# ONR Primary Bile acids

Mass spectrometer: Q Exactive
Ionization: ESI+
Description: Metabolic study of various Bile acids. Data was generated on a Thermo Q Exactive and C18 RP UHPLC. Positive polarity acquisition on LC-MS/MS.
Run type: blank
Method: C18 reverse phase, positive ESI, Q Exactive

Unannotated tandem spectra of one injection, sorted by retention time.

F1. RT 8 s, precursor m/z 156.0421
72.937:615 74.097:137 90.948:361 102.948:40 108.958:98 113.964:999 114.948:23 114.965:25 115.964:134 130.063:92 131.974:671 132.959:79 132.976:47 133.952:20 133.975:48 142.967:23 156.042:999

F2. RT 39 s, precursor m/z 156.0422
72.937:507 73.938:27 74.097:144 74.938:21 90.948:341 102.948:29 108.958:78 113.964:947 114.965:37 115.964:127 130.063:61 131.974:533 132.958:56 132.977:80 133.974:33 142.967:19 156.042:999

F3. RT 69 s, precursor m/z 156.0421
57.977:16 72.937:460 73.938:25 74.097:162 74.938:21 83.935:16 90.948:298 96.969:18 108.958:90 113.964:660 114.965:78 115.964:86 130.063:106 131.974:458 132.959:20 132.976:32 142.967:19 156.042:999

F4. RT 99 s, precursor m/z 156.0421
72.937:490 73.938:29 74.097:134 90.948:357 108.958:100 113.964:784 114.966:44 115.964:86 130.063:87 131.974:569 132.959:35 132.975:26 133.974:34 156.042:999

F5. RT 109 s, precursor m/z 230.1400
84.960:176 102.970:61 124.087:70 126.165:45 164.916:48 177.142:44 192.221:46 192.911:107 210.920:68 224.940:79 230.140:999

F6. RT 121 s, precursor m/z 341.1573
51.899:34 197.078:256 253.141:120 341.157:999

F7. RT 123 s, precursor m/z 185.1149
56.932:15 56.965:19 69.070:20 77.947:18 79.021:20 84.960:375 93.036:30 95.016:26 102.970:124 120.981:77 134.012:31 143.997:22 149.926:19 162.008:128 163.115:77 185.115:999

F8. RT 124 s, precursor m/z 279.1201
80.948:468 170.069:69 279.120:999

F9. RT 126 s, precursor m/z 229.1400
52.570:20 61.539:22 87.535:26 90.638:22 105.686:29 161.231:23 163.821:27 229.141:999

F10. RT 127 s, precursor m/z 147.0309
64.928:34 97.007:55 105.954:29 119.085:59 122.019:75 123.964:352 124.015:999 142.026:174 147.031:29

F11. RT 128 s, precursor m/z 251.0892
89.060:559 248.272:100 251.089:999

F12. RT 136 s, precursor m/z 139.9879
56.943:25 56.965:141 57.935:162 67.935:30 72.937:117 74.097:502 90.948:70 97.065:31 98.961:52 108.958:23 113.964:57 114.089:42 116.972:999 118.967:22 131.974:41 139.988:45

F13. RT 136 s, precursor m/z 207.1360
84.960:221 102.970:24 109.101:24 115.964:999 116.972:21 123.081:40 133.974:543 143.997:115 148.087:32 149.060:44 149.132:46 151.075:31 154.018:24 156.990:29 165.114:85 165.991:32 184.001:166 207.136:949

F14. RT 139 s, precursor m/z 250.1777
87.959:27 95.086:29 126.121:26 193.083:28 250.178:999

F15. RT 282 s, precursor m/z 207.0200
115.964:999 116.972:25 133.975:510 165.991:76 184.002:206

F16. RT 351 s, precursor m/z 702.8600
90.977:402 158.964:496 226.952:999 294.938:37 362.927:146

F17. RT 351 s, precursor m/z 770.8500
90.977:547 158.964:501 226.952:999 294.939:38 347.995:25 362.926:171 430.915:81 657.871:21

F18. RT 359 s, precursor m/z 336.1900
80.948:40 172.087:32 213.113:110 218.868:159 230.142:31 233.114:27 276.872:35 289.898:31 320.306:29 336.193:999

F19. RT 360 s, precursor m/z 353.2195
55.077:22 59.033:28 69.070:34 72.918:23 80.948:26 124.087:229 148.087:158 230.140:999 275.018:29 297.230:29 336.093:31

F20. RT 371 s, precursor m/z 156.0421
72.937:634 73.938:44 74.938:42 90.948:378 91.948:24 92.948:26 108.958:109 113.964:999 114.966:94 115.964:157 131.974:604 132.976:73 133.975:74 156.042:70

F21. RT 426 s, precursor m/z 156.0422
72.937:643 73.938:25 74.097:176 90.948:353 102.948:37 108.958:149 113.964:999 114.966:101 115.964:109 118.944:25 130.063:121 131.974:644 132.959:112 132.976:38 133.975:39 140.951:32 142.967:40 156.042:945

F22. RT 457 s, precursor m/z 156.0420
72.937:799 73.938:33 74.097:151 90.948:382 91.948:22 102.948:56 108.958:109 113.964:980 114.966:81 115.964:110 130.063:84 131.974:598 132.959:40 132.976:39 133.975:35 140.951:20 142.967:37 156.042:999

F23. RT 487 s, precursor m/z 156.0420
72.937:537 73.938:31 74.097:157 74.938:20 90.948:322 96.938:22 102.948:30 108.958:101 113.964:859 114.965:40 115.964:103 130.063:125 131.974:580 132.959:42 132.976:34 133.974:21 142.967:35 156.042:999

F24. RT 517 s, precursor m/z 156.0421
57.069:14 62.027:15 72.937:430 73.938:20 74.097:142 90.948:176 102.948:32 108.959:40 113.964:605 114.966:83 115.964:64 130.063:122 131.974:435 132.959:36 156.042:999

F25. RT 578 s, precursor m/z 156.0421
72.937:398 74.097:155 90.948:254 102.948:41 108.958:38 113.964:607 114.965:29 115.964:105 130.063:119 131.974:400 132.958:23 132.977:21 133.975:25 142.951:22 142.966:21 156.042:999

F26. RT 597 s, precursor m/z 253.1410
52.726:44 62.121:50 74.389:49 93.710:58 99.399:60 195.099:260 253.141:999

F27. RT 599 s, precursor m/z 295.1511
56.178:52 57.317:52 74.611:62 74.837:54 75.419:56 87.411:64 121.372:65 150.642:69 224.319:92 237.110:255 277.495:77 295.152:999

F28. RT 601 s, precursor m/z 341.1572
66.984:44 80.948:60 101.098:59 148.131:49 169.156:50 197.078:341 253.140:113 341.157:999

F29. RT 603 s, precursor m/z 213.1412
84.960:50 88.076:207 93.988:50 129.048:118 141.001:100 145.043:338 149.940:372 179.099:59 197.110:104 213.142:999

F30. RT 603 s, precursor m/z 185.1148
68.929:29 79.021:65 84.960:781 93.037:40 102.970:183 120.981:182 125.060:36 134.012:46 143.997:55 162.007:303 163.114:84 185.115:999

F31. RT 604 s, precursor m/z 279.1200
64.940:55 80.948:492 279.121:999

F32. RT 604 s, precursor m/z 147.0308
64.928:66 97.007:35 105.954:25 119.086:134 122.019:92 123.022:24 123.964:321 124.015:999 128.951:32 142.025:157

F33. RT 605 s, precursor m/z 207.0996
84.960:999 102.970:210 115.963:104 116.053:64 120.981:91 125.986:99 143.997:484 149.059:88 149.097:48 207.099:426

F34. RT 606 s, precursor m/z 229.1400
83.904:36 124.086:52 189.925:39 229.141:999

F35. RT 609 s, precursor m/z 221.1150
84.960:83 90.977:116 120.981:79 138.959:95 156.970:489 156.981:85 163.075:66 175.028:135 186.970:68 221.115:999

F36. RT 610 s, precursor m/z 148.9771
90.903:324 91.054:365 93.070:305 105.033:460 107.086:593 121.028:999 121.101:510 125.961:294 148.977:439

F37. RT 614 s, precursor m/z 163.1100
71.930:35 72.937:271 79.021:35 84.081:42 90.948:190 106.065:43 108.958:66 113.964:999 125.961:40 130.065:39 131.974:634 132.081:110 133.953:30 163.112:29

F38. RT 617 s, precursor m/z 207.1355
84.960:159 102.970:41 115.964:821 116.053:23 116.972:29 123.080:19 133.975:402 143.997:88 149.060:27 149.132:22 156.991:31 165.113:39 165.126:23 165.991:67 184.002:112 189.164:30 193.138:19 207.136:999

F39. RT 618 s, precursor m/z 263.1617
58.066:69 237.798:74 263.161:999

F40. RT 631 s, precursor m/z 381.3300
51.033:48 128.016:61 129.048:104 145.043:217 363.318:66 381.329:999

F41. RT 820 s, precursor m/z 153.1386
89.002:110 98.007:117 100.014:39 117.959:19 153.139:999

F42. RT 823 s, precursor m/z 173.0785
58.992:25 103.075:28 130.061:53 138.900:34 173.078:999

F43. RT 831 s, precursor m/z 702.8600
90.977:398 158.964:493 226.952:999 294.938:59 362.926:145

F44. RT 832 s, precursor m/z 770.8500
90.977:437 94.118:28 158.964:513 226.952:999 283.821:34 362.928:188 480.794:27 603.428:30 648.394:27

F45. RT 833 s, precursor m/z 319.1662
59.947:7 64.978:103 80.073:9 83.045:9 84.876:8 90.977:90 164.826:10 186.150:10 213.114:10 219.137:38 222.921:9 234.978:9 250.915:9 263.907:9 296.020:13 319.166:999

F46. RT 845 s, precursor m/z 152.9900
70.942:476 71.930:108 71.940:325 88.004:579 88.952:274 89.002:377 97.010:539 98.007:328 100.014:142 101.011:92 106.963:92 111.968:999 112.967:324 115.964:151 129.979:552 130.966:115 130.977:207 148.977:213

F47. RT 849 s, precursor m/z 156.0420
72.937:601 73.938:42 74.938:53 90.948:387 91.948:25 92.948:31 108.958:114 113.964:999 114.966:86 115.964:206 131.974:582 132.976:61 133.975:95 156.042:63

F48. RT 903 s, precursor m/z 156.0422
72.937:629 73.938:27 74.097:162 74.938:23 90.948:388 102.948:31 108.958:105 113.964:999 114.965:34 115.964:121 130.063:111 131.974:648 132.958:99 132.976:80 133.976:51 140.951:27 142.967:97 156.042:881

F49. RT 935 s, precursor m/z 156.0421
72.937:536 73.938:22 74.097:121 74.938:19 90.948:325 108.958:67 113.964:915 114.947:23 114.965:77 115.964:101 130.063:104 131.974:574 132.959:67 132.976:87 133.975:31 142.967:30 156.042:999
